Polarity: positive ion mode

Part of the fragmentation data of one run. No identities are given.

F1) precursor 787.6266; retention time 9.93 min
80.9559:0.028
109.1012:0.030
117.0961:0.028
133.0827:0.033
283.2725:0.044
305.8508:0.039
329.1553:0.025
353.2279:0.029
427.2660:0.031
437.3133:0.025
504.3919:0.025
563.3768:0.033
642.8924:0.027
697.5589:0.048
709.5131:0.036
724.5490:0.031
737.6262:0.027
740.4345:0.028
747.5696:0.029
783.5395:0.146
784.0282:0.057
784.5182:0.034
785.0585:0.028
785.4648:0.049
785.6148:0.059
785.9713:0.035
786.0441:0.031
787.6242:1.000

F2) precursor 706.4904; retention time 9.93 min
107.9253:0.116
180.1079:0.164
305.8678:0.151
353.1513:0.116
363.9085:0.121
364.2468:0.168
364.8293:0.138
425.3086:0.263
435.2823:0.121
438.2864:0.198
537.3929:0.138
545.3536:0.147
601.3581:0.147
609.7476:0.147
626.0109:0.216
638.1641:0.121
641.5273:0.147
645.4580:0.108
677.4701:0.125
698.9983:0.134
703.1170:0.138
703.4119:0.211
703.4767:0.336
703.5480:0.405
704.0311:0.328
704.5057:0.237
704.7552:0.138
706.4828:1.000

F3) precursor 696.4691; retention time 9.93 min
190.9024:0.128
200.1299:0.108
206.1400:0.170
227.7992:0.118
264.1779:0.104
311.2946:0.483
315.2085:0.101
323.1132:0.108
333.1009:0.115
364.2460:0.118
387.2410:0.122
434.0328:0.139
445.2825:0.132
458.3120:0.115
496.3295:0.118
525.3614:0.104
561.3595:0.146
613.4105:0.111
670.4437:0.128
693.3642:0.125
693.4065:0.125
693.4464:0.156
693.5410:0.132
693.9584:0.135
694.4009:0.149
694.4533:0.146
694.5084:0.108
696.4683:1.000

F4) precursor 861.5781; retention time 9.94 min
83.0806:0.066
123.1185:0.079
163.1292:0.074
206.1591:0.063
209.0868:0.066
217.1082:0.091
277.0415:0.063
279.1236:0.096
309.2824:0.084
435.0847:0.079
555.3442:0.084
687.4710:0.066
706.4697:0.129
779.5005:0.081
782.5002:0.084
783.0266:0.089
802.5610:0.081
818.6917:0.081
822.5916:0.089
823.5686:0.069
826.2910:0.081
832.0613:0.081
857.6591:0.071
858.0625:0.107
858.5908:0.109
858.6482:0.084
859.5868:0.203
861.5793:1.000

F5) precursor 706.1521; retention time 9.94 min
159.1182:0.077
181.0565:0.057
191.0275:0.053
219.0874:0.061
228.1528:0.071
249.9177:0.075
261.1260:0.055
285.8516:0.055
286.8573:0.073
340.3290:0.061
359.2073:0.065
395.1632:0.055
409.2773:0.055
552.8754:0.057
619.3889:0.059
628.9821:0.053
664.4569:0.055
675.9544:0.061
687.1180:0.065
702.8098:0.075
702.9975:0.069
703.2675:0.071
703.4129:0.077
703.5009:0.358
703.8268:0.065
704.0256:0.168
704.4834:0.150
706.1495:1.000

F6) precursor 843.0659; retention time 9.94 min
117.0806:0.082
121.0931:0.077
185.1174:0.080
230.0700:0.088
246.0987:0.071
283.2612:0.159
291.2093:0.071
292.2153:0.077
320.1966:0.074
407.0717:0.074
545.6967:0.080
554.3702:0.082
654.8929:0.080
758.5166:0.094
760.9946:0.134
782.0001:0.085
797.5604:0.116
806.0486:0.082
822.5764:0.091
822.9124:0.094
839.1130:0.077
839.5567:1.000
840.0659:0.972
840.5739:0.568
840.9156:0.253
841.0602:0.330
841.2374:0.270
843.0738:0.810

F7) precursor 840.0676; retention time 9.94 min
111.0668:0.135
117.9539:0.091
283.2702:0.255
284.2623:0.102
305.2015:0.098
307.1442:0.120
309.2770:0.142
391.1908:0.182
435.2948:0.135
531.3553:0.116
557.3969:0.127
686.3464:0.091
723.0251:0.095
758.5345:0.095
758.9862:0.091
760.5207:0.146
766.3833:0.095
803.1565:0.131
815.5491:0.105
833.5552:0.102
837.0721:0.124
837.5614:0.196
837.6314:0.204
838.5617:0.422
840.0648:1.000

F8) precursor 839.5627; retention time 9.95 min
139.0431:0.057
150.0820:0.062
280.8729:0.062
283.2625:0.073
309.2707:0.151
439.2831:0.073
451.2619:0.059
505.3301:0.059
627.5131:0.066
631.5235:0.062
672.3529:0.064
698.8091:0.089
727.0062:0.066
729.0120:0.089
751.9833:0.091
760.4932:0.059
775.6891:0.068
781.1921:0.073
805.0421:0.073
813.5365:0.059
825.7583:0.064
826.8229:0.068
833.1979:0.064
835.5865:0.096
837.5986:0.071
837.7065:0.075
838.0607:0.146
839.5587:1.000

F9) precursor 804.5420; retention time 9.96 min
99.0745:0.075
152.1146:0.078
213.2213:0.075
233.1743:0.127
244.1629:0.116
276.1982:0.101
284.2631:0.168
369.1977:0.087
467.2928:0.087
505.3122:0.098
508.3431:0.090
531.3525:0.087
554.3638:0.090
560.9853:0.124
584.7322:0.095
599.4706:0.084
641.4316:0.087
646.9633:0.075
724.4759:0.084
795.5250:0.095
796.5900:0.098
801.0527:0.139
801.6362:0.286
802.0576:0.084
802.5045:0.110
802.5497:0.168
803.0315:0.176
804.5376:1.000

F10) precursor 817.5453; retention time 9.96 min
117.0843:0.155
157.1017:0.230
174.0864:0.155
207.0195:0.155
306.2298:0.240
325.2152:0.175
355.2346:0.165
363.9200:0.160
365.1870:0.180
380.2365:0.260
393.7965:0.180
409.2581:0.160
438.7935:0.205
447.2941:0.165
448.3336:0.160
525.3605:0.280
551.7076:0.200
692.4499:0.190
713.0231:0.170
737.5019:0.215
813.2117:0.155
814.6958:0.170
815.0584:0.170
815.1025:0.210
815.4557:0.165
815.5302:0.200
815.5743:0.180
817.5516:1.000

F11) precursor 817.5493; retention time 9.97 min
99.0786:0.124
117.0883:0.103
267.1815:0.160
273.1903:0.073
283.2654:0.288
305.2014:0.066
310.2860:0.066
350.9091:0.066
371.2448:0.096
380.2499:0.105
467.8300:0.066
493.9991:0.064
496.3282:0.064
511.3415:0.118
523.2953:0.100
563.3834:0.068
621.4112:0.086
756.5110:0.064
782.5204:0.109
792.5417:0.064
813.5215:0.066
813.5833:0.085
814.5693:0.130
815.0829:0.064
815.3523:0.077
815.5638:0.096
815.8545:0.090
817.5488:1.000

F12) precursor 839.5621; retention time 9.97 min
105.9909:0.051
152.1224:0.060
173.0794:0.093
206.1444:0.058
207.0134:0.051
309.2711:0.068
310.2802:0.112
365.2346:0.077
505.3384:0.058
637.4544:0.053
638.3945:0.051
641.4667:0.051
760.5158:0.053
783.5649:0.054
784.0646:0.056
789.2030:0.060
822.5516:0.054
828.6424:0.070
828.7482:0.061
834.8602:0.058
835.4576:0.049
835.5522:0.079
836.0668:0.058
837.0417:0.074
837.1003:0.072
837.2781:0.067
838.0491:0.060
839.5603:1.000

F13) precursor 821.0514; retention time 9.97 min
117.0900:0.068
145.1050:0.042
213.0971:0.041
415.9313:0.048
425.3156:0.040
444.4997:0.042
452.2829:0.037
505.3516:0.066
525.3472:0.048
752.2404:0.052
753.5997:0.047
758.0189:0.044
771.5237:0.045
777.2266:0.040
783.8722:0.040
815.2437:0.051
816.8762:0.040
817.0527:0.074
817.2115:0.045
817.5487:0.800
818.0506:1.000
818.5526:0.488
819.0522:0.205
819.4331:0.067
821.0526:0.626

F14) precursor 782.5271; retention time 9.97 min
123.0411:0.077
192.0751:0.080
253.1459:0.069
263.1555:0.069
265.1440:0.086
309.2514:0.080
309.2830:0.097
311.2858:0.074
328.2477:0.066
343.1835:0.066
371.2832:0.106
431.1664:0.071
565.0490:0.091
609.2963:0.066
612.3874:0.086
700.7992:0.071
705.4850:0.077
708.5583:0.069
708.6232:0.086
722.8228:0.077
749.1627:0.109
759.5125:0.069
778.4905:0.086
779.5807:0.071
780.0432:0.086
780.5267:0.223
781.0153:0.169
782.5334:1.000

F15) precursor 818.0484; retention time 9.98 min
273.1835:0.076
273.6995:0.097
293.1902:0.069
305.8682:0.076
307.7062:0.067
309.2818:0.223
310.2909:0.095
313.1992:0.101
321.2951:0.067
325.2256:0.116
351.9835:0.073
389.2437:0.090
415.9328:0.069
438.7712:0.078
458.2909:0.076
699.4567:0.069
724.2862:0.073
742.1484:0.082
748.5084:0.076
772.5674:0.086
782.5331:0.151
814.6271:0.078
815.0935:0.101
815.5431:0.103
815.5759:0.164
816.0740:0.183
816.5359:0.086
818.0510:1.000

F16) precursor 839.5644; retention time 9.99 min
173.0816:0.120
189.0733:0.051
235.1605:0.051
309.2779:0.136
310.2058:0.073
310.2849:0.063
395.1899:0.058
398.2099:0.050
409.2821:0.075
543.2524:0.050
547.3687:0.051
611.4058:0.056
616.1791:0.055
646.7639:0.053
706.4816:0.051
750.4500:0.060
761.0223:0.055
771.1500:0.066
784.5284:0.053
799.0869:0.055
805.0417:0.060
829.0661:0.053
836.1080:0.093
836.5357:0.105
837.0521:0.086
837.5552:0.105
837.5963:0.193
839.5612:1.000

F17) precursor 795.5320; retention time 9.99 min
235.0977:0.075
283.2647:0.129
309.2768:0.129
310.2817:0.095
323.7257:0.078
330.2142:0.061
351.7439:0.075
367.3358:0.061
400.9649:0.058
465.0628:0.075
484.2147:0.061
493.2934:0.061
503.7542:0.061
525.2811:0.063
625.1110:0.063
635.9248:0.073
717.1566:0.095
727.6085:0.066
738.4850:0.061
759.4878:0.061
760.5251:0.090
761.0394:0.102
791.4843:0.066
792.5461:0.083
792.6050:0.075
793.0186:0.141
793.0566:0.379
795.5381:1.000

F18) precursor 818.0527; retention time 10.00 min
195.0962:0.035
247.8329:0.064
309.2736:0.069
325.2213:0.079
344.9102:0.048
365.7504:0.038
429.2797:0.036
467.3148:0.068
467.8101:0.034
525.3223:0.037
525.8456:0.035
532.3546:0.055
781.8055:0.042
785.3433:0.042
786.5795:0.074
802.1211:0.035
814.5532:0.042
815.0614:0.088
815.5129:0.050
815.5516:0.093
815.6171:0.034
815.6802:0.037
816.1648:0.034
816.3874:0.044
818.0513:1.000

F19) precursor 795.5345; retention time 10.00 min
283.1038:0.030
283.2634:0.128
309.2775:0.099
310.2319:0.042
310.2745:0.039
364.2782:0.034
399.1748:0.030
409.7741:0.040
416.7463:0.031
476.3169:0.042
499.3566:0.031
699.7041:0.038
706.1550:0.046
722.2433:0.036
733.3011:0.039
760.5089:0.065
768.5046:0.047
775.3214:0.036
779.7811:0.031
785.8557:0.047
788.5297:0.053
788.6920:0.038
792.0383:0.073
792.1980:0.092
793.0540:0.130
793.3088:0.034
793.5234:0.100
795.5366:1.000

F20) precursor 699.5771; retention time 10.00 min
185.1166:0.033
186.1217:0.106
205.2026:0.042
211.1215:0.041
233.1852:0.069
236.0147:0.033
311.2938:0.100
313.2036:0.041
365.1907:0.037
371.2378:0.055
376.2564:0.041
399.7478:0.036
495.8259:0.037
554.3851:0.036
566.7941:0.041
583.9455:0.041
621.4526:0.042
671.9628:0.043
696.1418:0.071
696.3797:0.057
696.4454:0.075
696.6423:0.063
696.8101:0.134
697.1509:0.050
697.4958:0.080
697.5466:0.072
698.0019:0.053
699.5732:1.000

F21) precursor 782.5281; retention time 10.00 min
170.0568:0.084
227.2455:0.087
234.1948:0.126
283.2645:0.097
303.1859:0.081
309.1318:0.078
309.2761:0.278
332.2041:0.094
385.2333:0.120
411.1282:0.084
501.2512:0.078
531.3830:0.097
545.2056:0.110
584.9371:0.074
607.3910:0.126
645.5840:0.094
668.9792:0.074
703.0269:0.078
703.9706:0.084
705.0258:0.074
746.5123:0.126
778.5389:0.084
779.4476:0.081
779.5255:0.155
780.0422:0.136
780.5356:0.233
780.8565:0.091
782.5258:1.000

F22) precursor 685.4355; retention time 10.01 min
81.0301:0.013
87.0418:0.016
166.1324:0.011
187.1326:0.012
194.0914:0.012
214.1569:0.011
215.1549:0.010
262.1963:0.014
287.1810:0.013
371.1631:0.010
415.1783:0.013
439.2975:0.015
446.9251:0.011
464.2973:0.011
552.3276:0.011
553.3430:0.014
567.3597:0.013
624.0345:0.012
665.4738:0.022
681.7917:0.022
681.9702:0.038
682.4781:0.017
683.3130:0.014
683.3682:0.016
683.4683:0.019
683.5658:0.012
683.6749:0.014
685.4369:1.000

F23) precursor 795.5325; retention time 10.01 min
138.1008:0.037
166.0908:0.039
245.1329:0.031
283.1330:0.044
301.1974:0.037
309.2764:0.060
310.2838:0.032
386.4689:0.043
421.0977:0.043
513.3469:0.036
539.2818:0.032
582.3470:0.036
653.3649:0.033
653.9001:0.035
705.3790:0.031
713.1541:0.035
716.9870:0.031
726.3859:0.044
735.9676:0.033
761.5145:0.031
772.4669:0.031
775.5259:0.035
792.5450:0.078
792.9499:0.043
793.0184:0.039
793.0731:0.108
793.5699:0.158
795.5358:1.000

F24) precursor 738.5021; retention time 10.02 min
89.0572:0.057
167.0948:0.047
246.9924:0.049
251.0979:0.051
267.0787:0.069
283.2656:0.153
309.2759:0.126
316.1999:0.081
367.2159:0.051
382.1913:0.049
409.1836:0.051
417.2777:0.073
485.8408:0.047
499.3306:0.055
523.0355:0.067
537.2314:0.073
649.0266:0.047
728.5049:0.055
729.5184:0.047
735.0153:0.055
735.3605:0.075
735.5187:0.067
735.7016:0.094
736.0095:0.222
736.5408:0.079
737.0001:0.083
738.5005:1.000

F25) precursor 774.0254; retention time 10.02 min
113.0690:0.088
133.0889:0.056
138.1299:0.045
179.0679:0.047
197.0916:0.050
283.2682:0.064
284.2704:0.069
291.2170:0.050
309.2803:0.089
310.2814:0.062
311.1821:0.049
439.1960:0.056
443.2432:0.061
497.3384:0.054
716.7033:0.056
738.9961:0.133
740.9956:0.045
742.0214:0.045
769.3193:0.045
770.0170:0.062
770.5219:0.104
771.0262:0.133
771.3589:0.064
771.5114:0.116
771.5806:0.093
771.7948:0.045
772.4288:0.059
774.0228:1.000

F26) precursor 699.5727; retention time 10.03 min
81.0306:0.021
157.1080:0.013
186.1228:0.015
187.1308:0.013
197.1205:0.013
215.1456:0.043
244.1749:0.020
247.8230:0.013
273.1886:0.032
286.8534:0.017
438.2895:0.021
447.2994:0.016
516.3445:0.021
563.3790:0.015
612.4217:0.015
641.4498:0.014
696.1283:0.027
696.2713:0.015
696.4660:0.027
696.5105:0.018
696.6482:0.015
697.1522:0.013
697.3624:0.016
697.4692:0.021
697.5402:0.040
697.6500:0.018
698.0036:0.014
699.5759:1.000

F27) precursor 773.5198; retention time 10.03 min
95.0806:0.055
110.0693:0.049
187.0933:0.039
202.0155:0.045
217.1020:0.055
271.0698:0.049
283.2602:0.073
284.2658:0.060
309.2779:0.211
333.1531:0.062
419.2283:0.047
427.0033:0.042
535.0353:0.042
603.8916:0.042
608.3566:0.055
615.3867:0.042
639.2571:0.044
715.8193:0.045
724.7385:0.049
738.4969:0.068
770.0125:0.044
770.1786:0.044
770.5219:0.068
770.7006:0.070
771.0355:0.060
771.5369:0.162
771.6372:0.071
773.5189:1.000

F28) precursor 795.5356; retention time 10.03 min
101.0900:0.041
136.0866:0.058
185.0209:0.047
203.0538:0.044
247.2426:0.039
281.1621:0.039
285.1556:0.049
301.1828:0.041
309.2751:0.099
328.9753:0.042
330.2009:0.039
331.2255:0.045
536.2349:0.047
545.3732:0.055
699.9782:0.039
713.9210:0.053
717.0112:0.049
728.9971:0.039
736.4545:0.044
773.2838:0.042
792.0392:0.088
792.5294:0.042
792.6374:0.045
793.0601:0.060
793.4164:0.053
793.5211:0.049
793.5578:0.067
795.5281:1.000

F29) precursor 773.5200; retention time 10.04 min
110.0692:0.072
113.0655:0.036
173.0833:0.044
251.0477:0.039
284.2674:0.035
309.2826:0.085
316.1975:0.044
379.1897:0.038
417.2838:0.035
656.4202:0.047
660.1011:0.047
678.3273:0.034
685.4307:0.052
686.0150:0.047
694.4736:0.040
716.1478:0.038
738.7428:0.044
738.9955:0.039
762.5294:0.035
763.7346:0.036
769.3871:0.039
769.5314:0.039
770.5111:0.109
770.6064:0.035
770.7279:0.041
771.0190:0.123
771.5438:0.130
773.5224:1.000

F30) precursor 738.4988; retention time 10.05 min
149.1280:0.082
155.1426:0.104
163.1459:0.108
185.1174:0.100
269.1317:0.104
283.1865:0.086
283.2211:0.086
306.1136:0.097
309.2771:0.171
375.2011:0.097
519.2348:0.097
663.4333:0.201
676.1712:0.089
685.4401:0.115
696.4919:0.097
706.1539:0.100
728.0081:0.108
734.4910:0.086
734.7022:0.112
734.8845:0.112
735.0063:0.123
736.0232:0.138
736.4062:0.227
736.4594:0.089
736.5224:0.100
736.7314:0.089
736.9797:0.126
738.4996:1.000

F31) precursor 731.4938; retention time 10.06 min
83.0863:0.048
162.9732:0.038
169.1342:0.040
283.2632:0.082
309.2816:0.088
383.1334:0.040
439.1996:0.066
477.1646:0.041
495.2645:0.081
551.3307:0.062
608.4083:0.067
663.4567:0.062
664.4697:0.078
669.4032:0.047
685.4442:0.062
686.4409:1.000
687.4438:0.902
688.3943:0.092
688.4423:0.152
689.4506:0.041
691.4033:0.065
718.0577:0.054
728.1727:0.040
728.4880:0.040
728.7521:0.047
729.4965:0.789
729.8137:0.043
731.5012:0.211

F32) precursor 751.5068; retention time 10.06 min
87.0488:0.082
265.2650:0.052
283.2581:0.128
309.2763:0.091
310.2869:0.046
405.2426:0.044
416.4888:0.052
453.2067:0.044
464.3420:0.066
495.2692:0.050
527.1937:0.100
553.3317:0.060
583.2361:0.046
608.3979:0.066
663.4506:0.055
685.4371:0.105
692.4118:0.046
693.3815:0.057
716.5157:0.052
725.8356:0.052
726.0018:0.046
748.0256:0.116
749.0082:0.089
749.0430:0.077
749.5129:0.142
751.5122:1.000

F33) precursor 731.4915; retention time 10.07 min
123.0375:0.038
209.1106:0.037
307.7231:0.044
309.1306:0.039
309.2730:0.044
327.0888:0.055
335.2983:0.043
383.1359:0.044
439.2000:0.098
551.3325:0.046
607.3940:0.051
608.3929:0.042
647.4257:0.067
663.4657:0.108
685.4456:0.038
686.4351:0.573
687.3601:0.038
687.4451:1.000
688.4495:0.289
689.4531:0.042
691.4115:0.047
691.9120:0.066
692.4213:0.038
692.9015:0.043
729.0067:0.046
729.1237:0.037
729.4912:0.588
731.4956:0.188

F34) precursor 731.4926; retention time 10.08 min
283.2666:0.062
309.2767:0.048
496.2663:0.051
663.4574:0.032
685.4392:0.057
686.4398:0.518
687.4441:0.570
688.4473:0.130
692.8948:0.034
694.4706:0.058
694.9759:0.046
706.4896:0.041
710.8394:0.031
728.5027:0.043
729.0172:0.049
729.4944:1.000
729.8181:0.046
731.5005:0.257

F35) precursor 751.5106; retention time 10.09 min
86.0834:0.041
87.0575:0.132
99.1134:0.044
219.1005:0.041
255.2202:0.051
283.2668:0.060
309.2839:0.068
310.2813:0.051
317.9080:0.055
347.2150:0.041
376.2527:0.041
378.0515:0.051
405.1584:0.040
425.3174:0.043
495.2500:0.041
551.3474:0.046
552.3299:0.043
655.5068:0.060
663.4403:0.057
685.4312:0.043
707.4727:0.048
716.9774:0.103
748.5159:0.041
748.6285:0.079
749.0356:0.079
749.5259:0.100
749.8328:0.081
751.5060:1.000

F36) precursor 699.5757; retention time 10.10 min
699.4503:0.009
699.5750:1.000

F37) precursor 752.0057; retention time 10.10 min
119.0866:0.036
155.0748:0.033
186.1117:0.046
195.0727:0.034
227.2561:0.037
273.1803:0.034
355.2274:0.037
380.2388:0.039
412.1837:0.036
438.2958:0.033
492.0666:0.037
563.7424:0.037
571.0183:0.033
598.2596:0.045
646.9847:0.037
688.9650:0.033
717.4622:0.033
727.9327:0.036
747.9880:0.039
748.5676:0.077
748.7216:0.039
748.7871:0.033
749.0245:0.066
749.5285:0.077
749.8367:0.062
750.1919:0.047
750.4564:0.038
752.0085:1.000

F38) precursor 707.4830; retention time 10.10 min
80.9453:0.056
117.0890:0.097
157.1167:0.053
200.1183:0.082
247.8363:0.079
263.1490:0.052
293.2003:0.076
380.7443:0.055
496.3421:0.056
554.3672:0.060
612.4124:0.058
641.4496:0.060
697.0059:0.056
699.3358:0.071
699.9912:0.053
703.4498:0.052
703.5838:0.052
704.4991:0.118
704.6760:0.060
705.0145:0.100
705.1785:0.053
705.5001:0.130
705.8235:0.111
707.4802:1.000

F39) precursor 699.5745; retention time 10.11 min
699.5754:1.000

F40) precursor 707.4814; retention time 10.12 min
117.0903:0.059
214.1506:0.047
263.3081:0.038
294.3581:0.037
325.2206:0.038
345.2301:0.049
383.2614:0.034
400.2477:0.036
583.3835:0.053
645.8268:0.039
670.5590:0.054
699.4780:0.054
701.9111:0.034
703.5336:0.053
703.5829:0.090
703.9849:0.048
704.4949:0.037
704.8339:0.036
704.9876:0.055
705.1124:0.039
705.4879:0.107
705.5751:0.038
707.4788:1.000

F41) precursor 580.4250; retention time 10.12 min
79.0557:0.025
106.9641:0.028
117.0895:0.030
179.0553:0.024
184.9802:0.027
205.1209:0.031
217.1029:0.024
243.1752:0.038
255.0005:0.027
268.1420:0.038
282.2755:0.037
313.0822:0.024
321.1734:0.025
321.1994:0.029
323.1481:0.029
323.1988:0.037
362.2451:0.025
386.3015:0.024
473.3737:0.031
474.4105:0.025
542.9815:0.024
559.0145:0.024
573.7347:0.027
577.2919:0.031
577.4218:0.025
578.2676:0.045
578.6640:0.037
580.4242:1.000

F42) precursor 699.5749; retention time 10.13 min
697.4979:0.006
697.9960:0.005
699.5747:1.000

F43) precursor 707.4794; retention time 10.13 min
99.0829:0.042
185.1204:0.050
247.8281:0.059
283.2679:0.079
309.2800:0.086
328.2634:0.038
375.1199:0.033
376.3199:0.036
422.2710:0.039
643.4807:0.043
672.4576:0.054
675.4863:0.031
703.5400:0.033
703.5962:0.045
704.0041:0.035
704.5003:0.046
705.3663:0.046
705.4983:0.093
705.7668:0.039
705.8120:0.057
707.4775:1.000

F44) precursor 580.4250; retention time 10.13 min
138.9888:0.043
139.0645:0.025
199.0587:0.033
211.0908:0.032
223.0798:0.025
238.8311:0.028
256.9738:0.028
282.2755:0.052
286.2003:0.051
304.3380:0.040
317.7209:0.032
323.1411:0.039
325.0787:0.025
357.1600:0.041
370.1396:0.032
371.2863:0.028
379.1366:0.034
405.0399:0.031
448.1058:0.028
465.2271:0.031
545.7705:0.026
577.2279:0.033
577.3563:0.026
577.4855:0.065
578.1706:0.034
578.6592:0.048
578.7048:0.048
580.4247:1.000

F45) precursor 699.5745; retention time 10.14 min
697.5004:0.006
698.0018:0.007
699.5753:1.000

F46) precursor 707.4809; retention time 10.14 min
157.1028:0.034
157.1252:0.031
186.1195:0.030
215.1446:0.036
255.2234:0.031
283.2645:0.036
284.2653:0.031
309.2773:0.063
373.2355:0.030
423.2892:0.036
496.2717:0.034
563.3752:0.049
642.9482:0.049
672.9653:0.049
691.4280:0.031
691.7464:0.035
692.7474:0.045
693.0123:0.032
700.9409:0.030
703.5974:0.066
704.0020:0.080
704.5313:0.051
704.6116:0.031
705.1373:0.033
705.5067:0.132
707.4835:1.000

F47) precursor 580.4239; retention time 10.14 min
127.1076:0.025
127.1482:0.022
173.0748:0.019
177.1112:0.032
183.1022:0.025
209.0784:0.022
211.0532:0.021
214.9841:0.020
217.1032:0.019
239.1244:0.023
244.9485:0.034
255.0069:0.021
265.1010:0.020
286.2793:0.025
299.2473:0.026
311.2970:0.023
339.2543:0.043
343.3173:0.020
349.1224:0.019
409.1776:0.019
437.2369:0.019
517.5482:0.025
545.3493:0.020
548.1543:0.020
577.4180:0.034
578.4931:0.028
578.6711:0.030
580.4264:1.000

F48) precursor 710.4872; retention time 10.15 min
137.1091:0.040
185.1214:0.056
215.1324:0.034
284.2651:0.043
287.1800:0.037
309.2657:0.038
353.8840:0.040
397.2563:0.040
409.2729:0.040
423.3667:0.034
463.3377:0.034
469.1942:0.035
476.2902:0.043
546.4434:0.043
563.3895:0.065
606.5237:0.044
648.0914:0.037
685.4720:0.055
692.4800:0.035
706.4907:0.136
706.7209:0.034
706.8170:0.380
707.1493:0.238
707.4839:0.746
707.8253:0.088
707.9836:1.000
708.4832:0.573
710.4891:0.592

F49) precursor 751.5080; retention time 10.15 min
81.0700:0.049
87.0556:0.045
95.0852:0.054
107.0821:0.045
171.0623:0.101
231.1600:0.058
266.2361:0.065
279.2529:0.060
309.2832:0.114
328.1412:0.045
333.1971:0.054
343.2157:0.049
425.2161:0.054
434.2953:0.065
679.4815:0.042
682.3773:0.045
692.3695:0.047
716.9291:0.051
716.9968:0.072
717.4572:0.043
733.9559:0.049
742.8453:0.042
748.5444:0.042
749.0154:0.127
749.0600:0.053
749.5220:0.143
749.5819:0.047
751.5042:1.000

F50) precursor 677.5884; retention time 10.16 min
83.0835:0.096
85.1020:0.096
117.0895:0.445
141.1646:0.297
155.1811:0.108
169.1905:0.105
175.1324:0.184
197.2305:0.164
253.2901:0.524
254.2945:0.258
299.7528:0.099
309.2570:0.099
311.3313:1.000
312.3376:0.354
333.0873:0.119
369.3725:0.864
370.3781:0.501
427.4117:0.139
495.2682:0.178
544.5002:0.127
664.4648:0.156
671.4577:0.102
674.4671:0.150
674.5275:0.119
674.9875:0.232
675.4855:0.657
675.9869:0.635
677.5948:0.388

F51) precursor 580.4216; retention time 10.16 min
83.0163:0.022
119.1087:0.025
123.1157:0.023
146.0843:0.022
169.2009:0.021
203.1051:0.025
221.1122:0.020
227.2384:0.020
251.0891:0.022
255.1269:0.026
257.9230:0.031
266.1309:0.021
282.2765:0.025
291.1523:0.020
299.0716:0.020
302.0289:0.020
309.1299:0.019
331.0100:0.019
343.3227:0.027
345.1882:0.020
397.2935:0.020
429.1395:0.025
574.0968:0.022
577.3718:0.037
578.0504:0.022
578.4873:0.022
578.8717:0.025
580.4235:1.000
